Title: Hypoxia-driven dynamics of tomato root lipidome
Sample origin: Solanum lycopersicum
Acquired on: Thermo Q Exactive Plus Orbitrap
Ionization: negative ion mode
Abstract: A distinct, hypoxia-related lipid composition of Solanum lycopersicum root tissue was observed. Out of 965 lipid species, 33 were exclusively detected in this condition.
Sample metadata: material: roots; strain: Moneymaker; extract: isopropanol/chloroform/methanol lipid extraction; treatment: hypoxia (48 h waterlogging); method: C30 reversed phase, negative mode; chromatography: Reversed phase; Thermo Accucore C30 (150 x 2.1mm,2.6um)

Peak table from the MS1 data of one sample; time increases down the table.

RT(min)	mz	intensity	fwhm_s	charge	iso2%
1.16	357.0288	9.5e4	6	-	-
1.16	269.1760	9.4e4	16	-	-
1.16	287.2228	8.0e4	13	-	-
1.16	287.1865	7.3e4	13	-	-
1.16	227.1649	7.3e4	10	-	-
1.16	239.1650	7.2e4	11	-	-
1.18	427.9862	3.6e5	5	-	-
1.18	425.9896	3.5e5	5	-	-
1.18	194.0815	2.1e5	10	-	-
1.18	533.3143	2.1e5	6	-	-
1.18	414.0761	2.0e5	6	1	-
1.18	413.0782	1.9e5	5	-	-
1.18	195.1384	1.8e5	11	-	-
1.18	333.1356	1.5e5	10	-	-
1.18	215.1648	1.4e5	10	-	-
1.18	271.1914	1.4e5	10	-	-
1.18	577.3777	1.4e5	6	-	-
1.18	366.0748	9.7e4	6	-	-
1.18	158.9676	8.0e4	34	-	-
1.21	321.8140	3.8e5	5	-	-
1.21	265.1596	3.2e5	11	-	-
1.21	364.1767	2.5e5	6	-	-
1.21	122.8969	2.3e5	8	-	-
1.21	153.8675	2.1e5	8	-	-
1.21	132.8989	1.9e5	8	-	-
1.21	155.8646	1.7e5	8	-	-
1.21	571.3676	1.6e5	6	-	-
1.21	242.0820	1.5e5	8	-	-
1.21	329.1524	1.5e5	10	-	-
1.21	234.8196	1.2e5	8	-	-
1.21	249.1494	7.7e4	8	-	-
1.21	150.8885	7.1e4	10	-	-
1.24	369.1530	4.3e5	18	-	-
1.24	135.8935	3.9e5	8	-	-
1.24	163.8392	3.5e5	6	-	-
1.24	293.8697	2.9e5	10	-	-
1.24	357.2285	2.7e5	18	1	-
1.24	355.2129	2.7e5	22	1	-
1.24	170.8323	2.3e5	8	-	-
1.24	205.8390	2.1e5	6	-	-
1.24	179.8914	1.7e5	8	-	-
1.24	291.1369	1.7e5	5	-	-
1.24	239.0669	1.5e5	19	-	-
1.24	168.8353	1.4e5	8	-	-
1.24	278.0254	1.4e5	13	-	-
1.24	137.8906	1.3e5	8	-	-
1.24	171.8596	1.2e5	6	-	-
1.24	215.0839	1.1e5	6	-	-
1.24	172.8294	1.1e5	6	-	-
1.24	257.8190	1.1e5	6	-	-
1.24	277.8747	1.1e5	11	-	-
1.24	295.8666	1.0e5	10	-	-
1.24	521.3148	9.8e4	18	-	-
1.24	112.9879	9.3e4	27	-	-
1.24	411.1483	9.1e4	8	-	-
1.24	549.3431	8.4e4	5	-	-
1.24	409.1325	8.2e4	24	-	-
1.24	190.8585	7.3e4	8	-	-
1.24	171.9459	7.0e4	29	-	-
1.24	243.0325	6.9e4	10	-	-
1.24	181.8885	6.7e4	8	-	-
1.24	412.0827	6.7e4	18	-	-
1.24	293.1397	6.1e4	16	-	-
1.24	132.8666	5.9e4	11	-	-
1.26	688.3705	4.1e5	6	1	-
1.26	237.1494	3.9e5	18	-	-
1.26	432.1603	3.4e5	6	-	-
1.26	672.3790	2.2e5	19	1	-
1.26	530.0893	1.8e5	6	-	-
1.26	163.8963	9.3e4	10	-	-
1.26	726.3709	9.2e4	6	-	-
1.26	288.0308	6.8e4	10	-	-
1.26	552.0763	6.3e4	11	-	-
1.26	634.3229	5.6e4	6	-	-
1.29	789.3819	4.4e5	6	1	-
1.29	146.9223	1.3e5	27	-	-
1.29	552.1753	1.3e5	26	-	-
1.29	457.1829	1.2e5	24	-	-
1.29	555.1532	1.0e5	26	-	-
1.29	112.9802	8.6e4	6	-	-
1.32	539.1100	1.7e5	22	-	-
1.32	293.2124	1.7e5	24	1	-
1.32	113.0239	5.6e4	11	-	-
1.32	494.1106	5.5e4	22	-	-
1.34	509.1640	1.6e5	27	1	-
1.34	686.3942	1.2e5	16	1	-
1.34	395.1712	1.1e5	29	1	-
1.34	456.1461	6.1e4	11	1	-
1.37	360.2107	6.4e4	22	-	-
1.40	441.1771	2.7e5	27	1	-
1.40	305.0486	2.3e5	14	-	-
1.40	454.1300	1.2e5	13	-	-
1.40	481.2019	6.8e4	8	-	-
1.40	258.0566	6.4e4	14	-	-
1.40	144.9152	5.9e4	28	-	-
1.40	525.0494	5.7e4	8	-	-
1.42	365.0731	3.2e5	11	-	-
1.42	410.0705	7.6e4	10	-	-
1.45	350.0463	3.7e5	16	1	-
1.45	359.2076	2.9e5	19	-	-
